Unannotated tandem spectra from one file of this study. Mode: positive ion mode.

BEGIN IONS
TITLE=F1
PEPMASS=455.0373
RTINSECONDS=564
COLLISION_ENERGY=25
162.0554 7
235.9996 100
236.9837 20
254.0099 37
254.9948 17
264.9786 6
267.0924 5
278.9941 99
279.0068 55
279.0849 5
290.9943 28
292.9740 6
297.0162 42
306.9893 21
314.9941 21
318.9898 6
334.0505 7
334.9843 9
336.9998 7
348.9998 6
376.9960 5
395.0064 15
END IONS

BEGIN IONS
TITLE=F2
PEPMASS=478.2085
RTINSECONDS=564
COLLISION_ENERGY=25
302.1758 68
478.2083 100
END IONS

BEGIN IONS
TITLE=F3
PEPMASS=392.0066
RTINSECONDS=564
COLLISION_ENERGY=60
215.9743 10
233.9848 100
251.9953 34
END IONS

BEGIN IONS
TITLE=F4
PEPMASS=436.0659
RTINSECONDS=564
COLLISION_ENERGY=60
56.9648 6
84.0806 5
84.9597 5
128.9859 7
137.0596 12
144.9806 12
146.9961 5
162.9913 12
180.0770 5
181.0440 5
199.0272 4
218.0126 31
218.8358 4
235.9856 6
236.0229 100
236.9824 36
246.0078 9
254.0332 15
254.9928 24
396.3186 5
403.9362 5
415.1841 4
END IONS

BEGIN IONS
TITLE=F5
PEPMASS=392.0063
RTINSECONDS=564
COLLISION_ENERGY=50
149.0232 8
215.9748 5
216.1018 4
217.9899 4
233.9849 100
251.9955 33
275.9950 6
END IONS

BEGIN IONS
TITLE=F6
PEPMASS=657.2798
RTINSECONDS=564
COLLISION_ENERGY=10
54.9068 5
163.8113 3
167.1727 5
181.0299 4
231.1531 6
292.1042 6
323.9792 3
364.9405 5
415.8741 6
466.6524 4
469.0071 6
469.0965 6
469.3963 6
469.9637 11
657.2797 100
END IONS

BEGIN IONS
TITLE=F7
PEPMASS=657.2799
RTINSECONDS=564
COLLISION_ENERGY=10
58.9878 3
61.0813 2
84.0178 2
96.9416 1
184.9172 3
191.8885 3
199.0883 2
227.1610 2
297.8362 3
388.7788 2
395.0153 3
413.1963 3
434.8535 2
474.4445 3
593.7121 3
633.4067 2
657.2799 100
END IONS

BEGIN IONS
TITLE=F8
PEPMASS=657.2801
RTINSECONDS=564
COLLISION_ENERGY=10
65.9862 2
69.0768 2
75.9790 2
78.9200 2
87.0177 2
94.9233 3
145.1888 2
204.0862 4
213.8556 2
293.7968 3
319.3585 2
354.0784 3
363.7381 2
366.1389 5
367.6647 2
387.8865 2
393.3686 2
422.8723 3
487.1054 3
533.1779 2
557.4761 2
657.2794 100
END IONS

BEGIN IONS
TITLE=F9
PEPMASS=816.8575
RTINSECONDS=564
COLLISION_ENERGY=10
61.8879 5
69.9171 5
116.9321 4
124.1531 5
132.1400 5
189.1804 5
232.9851 6
271.9836 5
274.0921 100
275.0958 7
292.1025 73
444.7365 11
525.7656 5
535.1060 5
658.1179 6
671.3114 20
671.8110 9
730.8245 5
816.8544 24
END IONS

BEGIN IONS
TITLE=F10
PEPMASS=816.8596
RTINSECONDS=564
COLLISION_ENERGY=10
232.9855 7
274.0921 100
275.0951 10
285.0853 4
292.1029 62
293.1057 6
444.7372 12
445.2390 6
454.1575 4
525.7629 8
590.2852 9
671.3105 10
671.8147 10
816.8527 16
END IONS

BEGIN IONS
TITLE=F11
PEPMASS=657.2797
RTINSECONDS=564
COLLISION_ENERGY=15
106.0169 3
129.1023 6
150.0793 3
178.2279 4
189.2226 3
204.0866 5
234.0099 3
254.1254 2
292.1036 4
292.8916 3
311.1725 5
329.7249 3
346.2162 3
366.1388 5
370.2739 3
422.2025 4
432.9893 3
440.2139 13
444.1792 3
470.0203 5
558.6442 3
657.2793 100
END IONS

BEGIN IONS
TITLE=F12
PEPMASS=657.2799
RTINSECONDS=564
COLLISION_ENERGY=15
65.9997 7
104.1064 7
124.8838 7
137.1643 4
145.8279 5
160.0049 6
161.9485 4
189.1765 6
204.0870 12
294.1071 8
328.9801 7
366.1392 13
408.7563 7
440.2149 15
469.9637 9
470.9507 10
525.9101 6
577.1358 7
625.9161 6
657.2794 100
END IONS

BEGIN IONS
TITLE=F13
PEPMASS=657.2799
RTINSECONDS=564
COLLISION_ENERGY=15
68.8973 1
124.0522 1
129.1024 3
204.0865 8
274.0923 4
292.1026 4
311.1718 4
366.1395 6
387.4532 3
389.3475 2
422.2020 2
440.2134 14
518.7224 3
537.6364 2
551.1230 2
577.0106 2
610.8977 2
657.2794 100
END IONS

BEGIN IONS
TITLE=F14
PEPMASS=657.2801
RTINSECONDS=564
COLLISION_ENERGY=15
110.8828 6
143.9558 6
171.1403 6
178.2282 18
180.2097 7
199.2486 6
204.0865 16
223.2730 6
257.1329 7
269.2750 7
274.0927 9
292.1036 8
366.1400 16
440.2148 24
445.3495 7
474.6905 6
532.5040 7
577.0124 7
657.2797 100
END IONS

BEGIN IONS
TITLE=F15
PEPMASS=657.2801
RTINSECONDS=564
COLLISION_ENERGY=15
92.0543 3
123.0710 3
129.1022 5
164.8321 3
186.0763 4
204.0865 8
274.0926 7
292.1030 6
308.2086 3
311.1715 3
366.1401 8
368.9904 2
377.1939 3
422.2055 4
440.2153 15
472.2209 2
503.0333 4
577.0132 4
597.6040 2
613.9346 2
649.6852 3
657.2796 100
END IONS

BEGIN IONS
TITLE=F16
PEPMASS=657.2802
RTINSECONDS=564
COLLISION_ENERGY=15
62.9532 6
129.1026 6
171.1465 6
197.8628 6
204.0867 15
232.9853 6
233.7765 5
241.8014 5
274.0929 7
292.1042 7
366.1396 16
395.9441 6
414.6891 6
440.2138 19
469.0944 5
520.1230 5
547.1505 5
551.0878 5
567.6289 5
577.0169 7
611.2728 5
657.2794 100
END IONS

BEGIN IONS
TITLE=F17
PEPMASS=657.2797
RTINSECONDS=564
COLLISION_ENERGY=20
129.1026 40
204.0867 8
240.1353 5
274.0922 9
311.1721 18
366.1391 9
412.2193 8
422.2040 32
435.1371 4
440.2144 100
441.2180 12
488.0303 4
657.2789 86
END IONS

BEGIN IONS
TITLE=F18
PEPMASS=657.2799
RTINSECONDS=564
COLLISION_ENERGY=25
84.0808 5
129.1026 56
195.1126 7
204.0867 7
212.1397 5
258.1459 4
274.0925 8
311.1718 22
412.2197 15
422.2043 35
423.2069 5
435.1367 16
440.2147 100
441.2180 16
657.2798 21
END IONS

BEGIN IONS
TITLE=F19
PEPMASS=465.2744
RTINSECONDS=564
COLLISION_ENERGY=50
55.0537 6
69.0694 6
70.0647 16
72.0803 80
84.0438 8
86.0959 100
87.0991 4
88.0387 6
112.0864 8
115.0860 6
133.0602 14
149.1069 9
185.1644 13
199.0711 4
227.0659 5
227.1133 10
244.0926 11
259.0749 5
289.1908 6
END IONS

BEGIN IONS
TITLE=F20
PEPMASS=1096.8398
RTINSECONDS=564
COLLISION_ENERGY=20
64.9156 5
116.0705 7
178.2244 17
216.0980 15
223.0492 5
232.9853 8
273.1194 12
285.0854 7
286.1398 100
287.1436 11
312.1406 5
344.1565 17
345.1602 5
362.7990 5
391.0658 5
427.6909 5
579.2352 5
586.1924 5
632.9412 5
786.5726 6
789.7512 5
793.1639 5
END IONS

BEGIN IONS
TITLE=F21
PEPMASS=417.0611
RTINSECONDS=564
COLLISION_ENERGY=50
84.0809 4
126.9703 8
144.9810 20
162.9914 14
178.2257 7
200.0024 5
218.0126 46
236.0232 100
241.0977 6
246.0076 16
254.0336 18
END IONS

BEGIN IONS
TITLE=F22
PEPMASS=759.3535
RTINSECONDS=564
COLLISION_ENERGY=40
138.0293 6
162.0556 10
184.0370 12
189.8737 6
196.9040 7
211.9286 6
218.1542 14
236.1651 100
308.1986 6
342.0860 5
352.9493 7
383.8805 5
407.0148 6
565.6138 7
582.4898 6
593.7065 7
646.0762 4
662.5443 7
694.5010 6
725.4642 7
745.0527 6
END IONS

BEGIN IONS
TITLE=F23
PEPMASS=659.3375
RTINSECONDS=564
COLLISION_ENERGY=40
201.1241 5
218.1544 9
236.1650 100
END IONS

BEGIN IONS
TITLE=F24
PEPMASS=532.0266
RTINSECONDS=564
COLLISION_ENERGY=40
178.2243 5
247.0280 6
265.0388 73
283.0495 60
326.9850 11
344.9960 100
363.0064 43
END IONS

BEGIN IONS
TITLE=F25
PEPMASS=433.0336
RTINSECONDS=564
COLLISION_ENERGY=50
63.0396 5
70.0268 5
98.9841 8
167.0366 5
192.0130 5
197.7855 5
203.9943 5
215.9729 6
233.9848 100
251.9957 22
257.0689 6
257.0905 6
275.9950 14
279.0479 5
291.3364 4
293.0278 7
311.0389 5
320.3197 5
365.0037 5
END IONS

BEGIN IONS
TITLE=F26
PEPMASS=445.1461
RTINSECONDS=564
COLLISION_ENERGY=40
61.0399 43
91.0575 5
123.0443 8
131.0493 6
147.0443 10
149.0601 100
163.0755 5
177.0551 15
191.0708 26
209.0812 28
269.1361 7
269.1864 5
END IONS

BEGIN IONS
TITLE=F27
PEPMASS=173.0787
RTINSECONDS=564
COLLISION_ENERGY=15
131.0857 1
131.9301 2
132.0039 1
145.1014 1
149.9407 2
149.9614 1
150.0143 1
173.0787 100
END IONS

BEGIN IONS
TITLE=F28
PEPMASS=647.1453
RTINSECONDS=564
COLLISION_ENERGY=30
152.0287 7
206.0219 8
309.0730 24
327.0837 5
335.0650 100
336.0688 6
353.0632 9
END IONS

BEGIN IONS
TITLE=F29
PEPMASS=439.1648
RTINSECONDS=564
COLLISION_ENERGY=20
270.0910 6
315.1487 100
END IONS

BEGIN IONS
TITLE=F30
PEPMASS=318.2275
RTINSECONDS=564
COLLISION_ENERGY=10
143.0699 1
241.1431 1
259.0752 1
277.0488 3
278.0458 2
295.0598 1
295.9634 1
296.0564 1
318.2275 100
END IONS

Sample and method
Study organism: Homo sapiens
Data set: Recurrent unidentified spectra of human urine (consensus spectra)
